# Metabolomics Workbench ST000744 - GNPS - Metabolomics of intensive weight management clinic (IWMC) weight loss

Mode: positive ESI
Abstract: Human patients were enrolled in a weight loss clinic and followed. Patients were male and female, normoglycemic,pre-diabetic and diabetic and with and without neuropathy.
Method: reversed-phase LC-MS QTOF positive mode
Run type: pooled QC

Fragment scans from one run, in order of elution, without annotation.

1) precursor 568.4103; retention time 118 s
strong (>30%): 510.356
medium (5-30%): 568.408 492.344 184.073
weak (<5%): 104.107

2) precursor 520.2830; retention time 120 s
strong (>30%): 503.253
medium (5-30%): 520.287 447.194 313.121
weak (<5%): 502.405 502.328 369.178 283.110 184.071 171.119

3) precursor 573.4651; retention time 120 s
strong (>30%): 573.467
medium (5-30%): 556.432 555.435 374.238 373.232
weak (<5%): 532.175 513.327 423.330 133.085 89.061

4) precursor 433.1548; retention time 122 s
strong (>30%): 433.155
medium (5-30%): 377.091 321.028
weak (<5%): 416.216 335.181 279.116 244.997 223.051 147.115 147.020

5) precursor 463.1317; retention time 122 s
strong (>30%): 371.103 297.082 281.051 223.061 207.032
medium (5-30%): 463.128 430.108 359.188 355.067 265.024

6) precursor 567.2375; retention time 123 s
strong (>30%): 567.238
medium (5-30%): 532.433 526.246 59.063
weak (<5%): 550.455 549.450 531.433 526.265 507.347 507.296

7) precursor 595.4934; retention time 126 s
strong (>30%): 595.495 577.479 559.464
medium (5-30%): 578.477 560.476 542.479 475.317 463.387 391.354 184.074

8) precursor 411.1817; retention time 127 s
strong (>30%): 411.183 133.065
medium (5-30%): 402.834 351.230 310.166 296.186 277.106
weak (<5%): 393.338 304.692 177.114

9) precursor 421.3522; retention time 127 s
strong (>30%): 421.357 361.218 239.148
medium (5-30%): 403.355 403.309 256.979 221.143 133.085 89.061 59.062

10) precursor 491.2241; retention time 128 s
strong (>30%): 491.221 435.162 379.100 378.097
medium (5-30%): 434.156 377.095 323.034 322.032 321.031 147.022

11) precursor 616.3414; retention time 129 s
strong (>30%): 616.337
medium (5-30%): 557.171 86.072
weak (<5%): 599.305 581.416 575.417 531.291 340.256 337.239 318.196

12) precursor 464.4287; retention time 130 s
strong (>30%): 464.432 447.355 429.337 292.300 171.137 88.113
medium (5-30%): 462.839 446.307 411.329 310.310
